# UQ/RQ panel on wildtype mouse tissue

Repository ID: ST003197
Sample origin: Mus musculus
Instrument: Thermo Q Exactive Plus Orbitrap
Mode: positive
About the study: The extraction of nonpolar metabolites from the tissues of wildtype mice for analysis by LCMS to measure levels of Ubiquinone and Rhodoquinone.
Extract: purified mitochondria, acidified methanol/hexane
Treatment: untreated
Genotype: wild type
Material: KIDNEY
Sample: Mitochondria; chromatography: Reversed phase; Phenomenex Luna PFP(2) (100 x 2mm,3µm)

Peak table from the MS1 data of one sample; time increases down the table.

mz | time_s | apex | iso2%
839.538 | 1 | 7.2e4 | -
929.524 | 1 | 4.0e4 | -
907.517 | 3 | 4.6e4 | -
839.564 | 3 | 7.6e4 | -
826.555 | 3 | 3.9e4 | -
861.544 | 3 | 6.7e4 | -
822.603 | 4 | 4.2e4 | -
872.727 | 5 | 4.6e4 | -
814.684 | 5 | 1.1e5 | -
839.538 | 6 | 7.7e4 | -
801.699 | 6 | 6.7e4 | -
907.544 | 7 | 4.9e4 | -
822.605 | 7 | 3.8e4 | -
839.538 | 8 | 7.6e4 | -
801.699 | 8 | 7.0e4 | -
814.681 | 9 | 1.2e5 | -
907.519 | 10 | 4.8e4 | -
822.599 | 10 | 4.1e4 | -
848.560 | 11 | 4.0e4 | -
872.717 | 11 | 5.3e4 | -
907.538 | 11 | 4.3e4 | -
801.675 | 12 | 6.0e4 | -
907.515 | 12 | 4.2e4 | -
814.684 | 13 | 1.2e5 | -
907.543 | 14 | 4.1e4 | -
861.544 | 15 | 6.3e4 | -
815.686 | 16 | 1.3e5 | -
872.724 | 17 | 5.0e4 | -
907.517 | 17 | 3.9e4 | -
815.712 | 18 | 1.4e5 | -
858.506 | 18 | 6.6e4 | -
798.589 | 19 | 5.9e4 | -
801.699 | 19 | 6.5e4 | -
872.714 | 19 | 4.8e4 | -
815.686 | 21 | 1.3e5 | -
822.603 | 21 | 3.8e4 | -
814.654 | 21 | 1.3e5 | -
872.726 | 22 | 4.8e4 | -
645.736 | 23 | 4.1e4 | -
861.545 | 23 | 6.4e4 | -
613.520 | 23 | 4.0e4 | -
616.221 | 23 | 3.8e4 | -
616.381 | 23 | 5.0e4 | -
656.016 | 23 | 4.9e4 | -
609.046 | 23 | 4.8e4 | -
639.211 | 23 | 4.4e4 | -
609.877 | 23 | 4.4e4 | -
667.089 | 23 | 3.8e4 | -
630.398 | 23 | 6.0e4 | -
623.721 | 23 | 5.8e4 | -
699.842 | 23 | 5.3e4 | -
656.806 | 23 | 5.2e4 | -
601.702 | 23 | 4.9e4 | -
601.871 | 23 | 4.7e4 | -
638.558 | 23 | 4.6e4 | -
683.227 | 23 | 4.5e4 | -
617.381 | 23 | 4.2e4 | -
682.428 | 23 | 7.0e4 | -
683.422 | 23 | 7.0e4 | -
631.389 | 23 | 6.3e4 | -
615.560 | 23 | 5.5e4 | -
664.818 | 23 | 5.4e4 | -
664.622 | 23 | 4.9e4 | -
608.877 | 23 | 4.9e4 | -
673.624 | 23 | 4.8e4 | -
717.445 | 23 | 4.6e4 | -
691.432 | 23 | 4.5e4 | -
691.037 | 23 | 4.4e4 | -
700.831 | 23 | 4.4e4 | -
691.828 | 23 | 4.2e4 | -
726.453 | 23 | 4.2e4 | -
700.038 | 23 | 4.2e4 | -
665.221 | 23 | 3.9e4 | -
608.221 | 23 | 3.8e4 | -
638.401 | 24 | 8.8e4 | -
638.214 | 24 | 5.9e4 | -
665.614 | 24 | 5.2e4 | -
647.998 | 24 | 4.8e4 | -
674.609 | 24 | 4.7e4 | -
609.379 | 24 | 4.5e4 | -
655.814 | 24 | 4.5e4 | -
629.400 | 24 | 4.5e4 | -
726.259 | 24 | 4.3e4 | -
661.409 | 24 | 4.1e4 | -
645.563 | 24 | 3.9e4 | -
647.209 | 24 | 5.4e4 | -
647.010 | 24 | 5.2e4 | -
682.232 | 24 | 4.5e4 | -
621.378 | 24 | 4.2e4 | -
653.407 | 24 | 4.1e4 | -
647.802 | 24 | 4.0e4 | -
665.813 | 24 | 4.0e4 | -
673.420 | 24 | 5.6e4 | -
692.230 | 24 | 4.3e4 | -
656.996 | 24 | 4.1e4 | -
648.204 | 24 | 4.5e4 | -
674.211 | 24 | 4.2e4 | -
647.810 | 24 | 3.9e4 | -
674.416 | 24 | 6.2e4 | -
617.376 | 24 | 4.0e4 | -
671.912 | 26 | 4.0e4 | -
641.878 | 26 | 4.7e4 | -
707.407 | 26 | 4.2e4 | -
647.471 | 26 | 4.1e4 | -
929.525 | 26 | 3.9e4 | -
660.891 | 26 | 1.6e5 | -
682.908 | 26 | 1.0e5 | -
704.916 | 26 | 7.8e4 | -
918.544 | 27 | 6.7e4 | -
639.885 | 27 | 4.8e4 | -
641.374 | 27 | 7.0e4 | -
619.862 | 27 | 4.9e4 | -
661.893 | 27 | 4.4e4 | -
848.567 | 27 | 5.9e4 | -
861.545 | 27 | 6.2e4 | -
968.556 | 27 | 4.3e4 | -
623.506 | 27 | 4.2e4 | -
617.367 | 27 | 1.2e5 | 53
907.505 | 27 | 5.5e4 | -
672.412 | 27 | 5.0e4 | -
705.414 | 27 | 5.5e4 | -
659.915 | 27 | 4.0e4 | -
628.376 | 27 | 4.5e4 | -
830.571 | 28 | 7.1e4 | -
878.569 | 28 | 3.8e4 | -
605.875 | 28 | 6.1e4 | -
649.899 | 28 | 4.8e4 | -
678.489 | 28 | 4.5e4 | -
770.572 | 28 | 1.2e5 | -
637.905 | 28 | 6.5e4 | -
694.428 | 28 | 5.1e4 | -
846.622 | 28 | 5.0e4 | -
891.588 | 28 | 5.0e4 | -
829.561 | 28 | 4.6e4 | -
607.378 | 28 | 4.5e4 | -
686.433 | 28 | 4.5e4 | -
903.576 | 28 | 4.3e4 | -
724.448 | 28 | 1.4e5 | -
756.554 | 28 | 1.3e5 | -
794.580 | 28 | 1.1e5 | -
802.698 | 28 | 7.1e4 | -
650.400 | 28 | 6.3e4 | -
726.936 | 28 | 5.6e4 | -
730.571 | 28 | 5.3e4 | -
722.504 | 28 | 4.8e4 | -
765.526 | 28 | 4.4e4 | -
708.498 | 28 | 4.4e4 | -
640.388 | 28 | 4.2e4 | -
819.594 | 28 | 3.9e4 | -
638.880 | 28 | 1.5e5 | -
824.624 | 28 | 1.0e5 | -
862.623 | 28 | 8.1e4 | -
606.376 | 28 | 7.8e4 | -
746.967 | 28 | 6.4e4 | -
793.564 | 28 | 6.4e4 | -
645.382 | 28 | 6.0e4 | -
634.455 | 28 | 5.1e4 | -
663.889 | 28 | 4.5e4 | -
621.383 | 28 | 4.4e4 | -
646.386 | 28 | 4.2e4 | -
860.617 | 28 | 1.5e5 | -
797.596 | 28 | 1.3e5 | -
872.711 | 28 | 1.3e5 | -
661.390 | 28 | 1.0e5 | -
804.563 | 28 | 9.7e4 | -
828.547 | 28 | 8.7e4 | -
701.409 | 28 | 8.1e4 | -
745.564 | 28 | 7.4e4 | -
733.556 | 28 | 6.7e4 | -
771.590 | 28 | 4.7e4 | -
768.981 | 28 | 4.3e4 | -
849.596 | 28 | 4.2e4 | -
726.455 | 28 | 3.9e4 | -
981.281 | 28 | 3.9e4 | -
616.866 | 29 | 1.8e5 | -
790.615 | 29 | 1.8e5 | -
702.938 | 29 | 1.7e5 | -
820.596 | 29 | 8.5e4 | -
822.612 | 29 | 8.5e4 | -
757.559 | 29 | 6.8e4 | -
861.604 | 29 | 6.5e4 | -
760.873 | 29 | 6.1e4 | -
707.223 | 29 | 5.4e4 | -
799.585 | 29 | 5.0e4 | -
776.594 | 29 | 4.9e4 | -
810.916 | 29 | 4.8e4 | -
873.551 | 29 | 4.2e4 | -
716.545 | 29 | 4.1e4 | -
801.676 | 29 | 1.1e5 | 17
766.540 | 29 | 9.4e4 | -
764.523 | 29 | 6.9e4 | -
746.458 | 29 | 6.2e4 | -
682.430 | 29 | 6.0e4 | -
627.880 | 29 | 4.8e4 | -
652.411 | 29 | 1.6e5 | -
798.607 | 29 | 1.5e5 | -
683.409 | 29 | 1.1e5 | -
696.439 | 29 | 9.1e4 | -
864.566 | 29 | 8.6e4 | -
748.595 | 29 | 5.1e4 | -
